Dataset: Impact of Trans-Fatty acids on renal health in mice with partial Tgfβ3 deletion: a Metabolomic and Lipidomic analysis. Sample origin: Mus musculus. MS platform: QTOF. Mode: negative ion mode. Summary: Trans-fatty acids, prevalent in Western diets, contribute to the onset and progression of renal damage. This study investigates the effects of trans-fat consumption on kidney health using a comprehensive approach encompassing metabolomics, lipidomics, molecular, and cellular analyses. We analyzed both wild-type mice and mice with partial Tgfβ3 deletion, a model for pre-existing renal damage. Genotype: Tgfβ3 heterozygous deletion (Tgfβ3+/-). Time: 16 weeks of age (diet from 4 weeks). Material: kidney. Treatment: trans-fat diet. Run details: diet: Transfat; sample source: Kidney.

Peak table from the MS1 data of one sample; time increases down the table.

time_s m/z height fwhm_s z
2016 557.814 2.0e3 8 -
2016 193.815 1.8e3 4 -
2016 247.878 1.8e3 8 -
2016 93.035 1.8e3 6 -
2016 318.980 1.7e3 22 -
2016 139.007 1.7e3 11 -
2016 605.814 1.6e3 4 -
2016 189.859 1.5e3 8 -
2016 203.955 1.4e3 8 -
2016 839.942 1.3e3 23 -
2016 450.977 1.3e3 21 -
2016 200.988 1.3e3 5 -
2016 441.253 1.2e3 11 -
2016 123.901 1.1e3 15 -
2016 249.874 1.1e3 6 -
2016 145.864 1.1e3 4 -
2016 261.892 1.1e3 4 -
2016 209.834 1.1e3 6 -
2016 606.968 1.0e3 6 -
2017 265.000 3.0e3 7 -
2017 337.205 2.4e3 13 -
2017 166.866 2.4e3 14 -
2017 269.130 2.2e3 25 -
2017 122.895 2.0e3 14 -
2017 702.964 1.3e3 9 -
2017 219.884 1.2e3 5 -
2017 437.945 1.1e3 5 -
2017 441.941 1.1e3 6 -
2017 802.958 9.9e2 9 -
2017 184.923 9.5e2 4 -
2017 400.973 9.2e2 120 -
2018 397.227 2.3e3 17 -
2018 198.892 1.3e3 15 -
2018 243.891 1.3e3 17 -
2018 770.953 1.2e3 17 -
2018 185.883 1.2e3 20 -
2018 236.098 1.1e3 5 -
2018 107.907 1.0e3 4 -
2018 117.933 9.9e2 70 -
2018 184.879 8.8e2 8 -
2019 255.942 2.6e3 14 -
2019 182.918 1.7e3 17 -
2019 329.959 1.7e3 14 -
2019 227.913 1.4e3 18 -
2019 377.949 1.3e3 15 -
2019 226.922 1.2e3 31 -
2019 345.959 1.2e3 13 -
2020 183.923 2.6e3 18 -
2020 449.971 1.5e3 14 -
2020 381.232 1.4e3 5 -
2020 150.962 1.4e3 25 -
2020 188.949 1.2e3 11 -
2020 311.961 1.1e3 8 -
2020 371.955 9.0e2 27 -
2020 144.959 9.0e2 26 -
2020 319.890 8.6e2 11 -
2021 720.957 1.2e3 20 -
2021 114.949 1.2e3 42 -
2021 342.841 8.6e2 49 -
2022 620.963 1.2e3 17 -
2022 189.932 1.0e3 8 -
2022 520.968 9.8e2 10 -
2022 353.861 9.5e2 68 -
2022 96.939 9.1e2 19 -
2022 225.026 8.4e2 8 -
2023 218.885 1.5e3 12 -
2023 570.965 1.1e3 12 -
2023 150.914 9.7e2 125 -
2023 177.975 9.6e2 71 -
2023 336.877 9.0e2 8 -
2024 284.986 9.7e2 25 -
2024 142.897 8.8e2 9 -
2025 119.010 2.1e3 75 -
2025 670.960 1.3e3 16 -
2025 209.929 1.2e3 34 -
2025 162.951 1.1e3 108 -
2025 226.967 1.0e3 9 -
2025 291.883 9.5e2 17 -
2025 178.956 9.1e2 24 -
2025 234.914 9.0e2 41 -
2026 202.929 1.2e3 50 -
2026 147.940 8.7e2 28 -
2026 274.960 8.6e2 5 -
2027 338.875 3.2e3 63 -
2027 310.965 2.3e3 155 -
2027 221.025 1.7e3 61 -
2027 366.907 1.3e3 39 -
2027 264.908 9.1e2 10 -
2028 105.014 3.2e3 42 -
2028 57.951 1.3e3 46 -
2028 99.945 1.2e3 111 -
2028 191.930 9.2e2 27 -
2029 183.008 2.5e3 67 -
2029 176.950 1.7e3 55 -
2029 144.943 1.2e3 16 -
2029 268.947 1.0e3 63 -
2029 148.963 9.6e2 20 -
2029 134.914 8.8e2 37 -
2030 173.871 2.7e3 51 -
2030 123.004 2.6e3 67 -
2030 130.888 1.8e3 54 -
2030 421.841 1.1e3 38 -
2030 336.870 1.1e3 13 -
2030 309.922 1.0e3 50 -
2030 207.921 9.3e2 60 -
2030 267.970 9.1e2 36 -
2030 233.948 8.7e2 20 -
2031 207.975 1.6e3 38 -
2031 262.911 1.4e3 52 -
2031 238.980 8.5e2 17 -
2032 218.869 2.8e3 110 -
2032 158.940 1.1e3 32 -
2033 281.969 2.7e3 132 -
2033 209.005 1.4e3 44 -
2033 482.817 1.1e3 63 -
2033 248.582 9.1e2 10 -
2034 160.990 2.7e3 54 -
2034 227.999 1.6e3 76 -
2034 152.994 1.6e3 12 -
2034 102.933 1.0e3 8 -
2034 208.915 1.0e3 40 -
2034 129.936 9.9e2 35 -
2035 154.991 2.8e3 23 -
2035 151.890 1.3e3 137 -
2035 332.175 1.1e3 19 -
2035 323.905 1.0e3 16 -
2035 299.020 9.6e2 13 -
2035 75.003 8.8e2 55 -
2037 297.903 1.4e3 100 -
2037 222.972 8.4e2 14 -
2038 311.963 1.7e3 43 -
2038 218.885 1.4e3 51 -
2039 237.977 1.2e3 76 -
2039 179.910 1.0e3 40 -
2040 174.878 2.3e3 62 -
2040 221.968 1.9e3 65 -
2040 200.997 1.6e3 261 -
2040 258.935 1.5e3 37 -
2040 426.891 1.3e3 95 -
2041 327.970 1.3e3 55 -
2041 220.938 1.0e3 24 -
2041 336.872 9.8e2 11 -
2042 262.859 2.4e3 63 -
2042 132.941 9.0e2 74 -
2043 253.921 1.6e3 85 -
2044 257.008 1.4e3 227 -
2044 307.968 9.9e2 44 -
2044 291.882 9.2e2 29 -
2045 182.916 9.7e2 9 -
2046 267.048 9.0e2 16 -
2046 195.026 8.7e2 84 -
2047 239.906 1.6e3 48 -
2048 410.959 9.0e2 41 -
2049 266.969 1.1e3 48 -
2050 227.913 1.1e3 14 -
2050 249.080 1.0e3 5 -
2050 86.954 1.0e3 95 -
2052 145.947 2.3e3 11 -
2052 228.992 1.1e3 8 -
2052 86.976 8.4e2 16 -
2053 420.846 1.3e3 186 -
2053 432.001 1.0e3 123 -
2053 299.020 9.5e2 41 -
2055 170.971 8.9e2 52 -
2056 386.984 1.2e3 73 -
2057 100.953 1.1e3 16 -
2057 382.988 9.5e2 110 -
2057 182.915 9.1e2 25 -
2059 310.986 1.2e3 71 -
2061 301.035 8.9e2 66 -
2061 226.922 8.4e2 11 -
2063 140.900 9.5e2 65 -
2064 248.582 1.5e3 65 -
2064 406.862 9.1e2 120 -
2065 467.917 9.9e2 138 -
2065 371.005 9.4e2 49 -
2067 235.925 2.3e3 56 -
2067 180.899 1.7e3 161 -
2067 208.916 9.1e2 77 -
2068 102.933 8.6e2 16 -
2072 889.939 1.0e3 37 -
2073 594.963 3.0e3 113 -
2073 356.988 9.2e2 115 -
2073 384.953 8.5e2 6 -
2074 256.953 1.5e3 70 -
2074 391.902 9.4e2 54 -
2075 184.003 1.7e3 71 -
2076 241.070 1.4e3 40 -
2077 357.984 1.0e3 59 -
2077 371.955 1.0e3 122 -
2077 291.901 9.2e2 26 -
2077 336.858 8.5e2 20 -
2081 294.957 8.8e2 149 -
2083 182.917 8.4e2 35 -
2087 345.960 8.5e2 6 -
2087 291.902 8.4e2 47 -
2089 365.918 8.8e2 8 -
2090 154.990 2.5e3 37 -
2090 255.943 1.4e3 117 -
2091 331.953 8.6e2 95 -
